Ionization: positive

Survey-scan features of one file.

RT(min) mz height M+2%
1.13 124.041 1.8e1 -
1.13 433.023 1.4e1 -
1.14 256.083 2.5e1 -
1.14 463.065 2.2e1 -
1.15 149.064 9.1e0 -
1.16 396.035 4.5e1 -
1.16 406.118 1.3e1 -
1.16 113.968 1.1e1 -
1.17 305.028 1.0e1 -
1.18 208.073 9.3e0 -
1.18 308.093 5.7e1 -
1.18 285.018 9.1e0 -
1.19 282.059 3.4e1 -
1.19 542.069 1.3e1 -
1.20 645.157 5.8e1 -
1.20 217.952 2.0e1 -
1.21 130.089 4.7e1 -
1.21 511.116 2.6e1 -
1.21 101.024 1.4e1 -
1.21 781.053 9.1e0 -
1.22 167.004 1.2e1 -
1.23 102.092 1.3e1 -
1.23 713.134 8.1e0 -
1.23 143.080 8.1e0 -
1.23 397.040 1.4e1 -
1.23 307.093 1.0e1 -
1.24 512.114 1.2e1 -
1.24 463.073 8.1e0 -
1.25 565.057 1.5e1 -
1.25 202.957 8.8e0 -
1.26 476.169 1.6e1 -
1.27 120.067 9.3e0 -
1.29 377.058 2.2e1 -
1.29 490.185 1.7e1 -
1.29 139.029 8.1e0 -
1.29 433.031 9.1e0 -
1.30 127.041 2.2e1 -
1.30 130.975 8.1e0 -
1.31 152.060 3.9e1 -
1.31 402.019 3.4e1 -
1.31 162.100 1.6e1 -
1.31 155.009 1.4e1 -
1.31 308.107 9.1e0 -
1.32 124.042 4.3e1 -
1.33 375.075 2.3e1 -
1.34 168.065 1.7e1 -
1.36 141.961 3.2e1 -
1.36 130.969 1.3e1 -
1.36 224.989 1.1e1 -
1.38 113.966 2.4e1 -
1.40 269.975 2.4e1 -
1.40 130.053 3.6e1 -
1.40 131.038 1.8e1 -
1.41 465.981 4.1e1 -
1.41 401.020 1.2e1 -
1.42 134.046 3.6e1 -
1.42 102.059 1.9e1 -
1.42 339.962 1.2e1 -
1.43 413.959 3.9e1 -
1.44 123.057 4.7e1 -
1.45 244.000 5.8e1 -
1.45 329.937 2.5e1 -
1.45 434.984 1.8e1 -
1.45 308.095 5.0e1 -
1.45 443.962 4.2e1 -
1.45 280.952 2.0e1 -
1.45 144.036 1.2e1 -
1.46 320.153 5.3e1 -
1.46 185.010 3.2e1 -
1.46 601.069 3.0e1 -
1.46 102.092 1.4e1 -
1.46 106.052 8.1e0 -
1.47 453.969 1.7e1 -
1.47 102.097 1.5e1 -
1.47 407.997 1.4e1 -
1.48 281.983 1.4e1 -
1.49 170.022 5.2e1 -
1.49 524.059 2.9e1 -
1.49 118.088 1.0e1 -
1.50 542.069 3.0e1 -
1.51 332.559 2.9e1 -
1.51 123.007 2.6e1 -
1.51 231.105 2.8e1 -
1.51 436.998 1.8e1 -
1.51 201.960 1.6e1 -
1.52 147.080 3.1e1 -
1.52 428.043 2.9e1 -
1.53 247.132 6.1e1 -
1.54 189.127 6.0e1 -
1.54 409.029 5.7e1 -
1.54 193.036 4.6e1 -
1.54 314.982 4.2e1 -
1.54 423.011 3.4e1 -
1.54 780.885 1.0e1 -
1.55 391.988 3.9e1 -
1.55 435.990 3.7e1 -
1.55 187.112 2.6e1 -
1.55 365.102 1.8e1 -
1.55 631.021 1.6e1 -
1.55 127.038 1.1e1 -
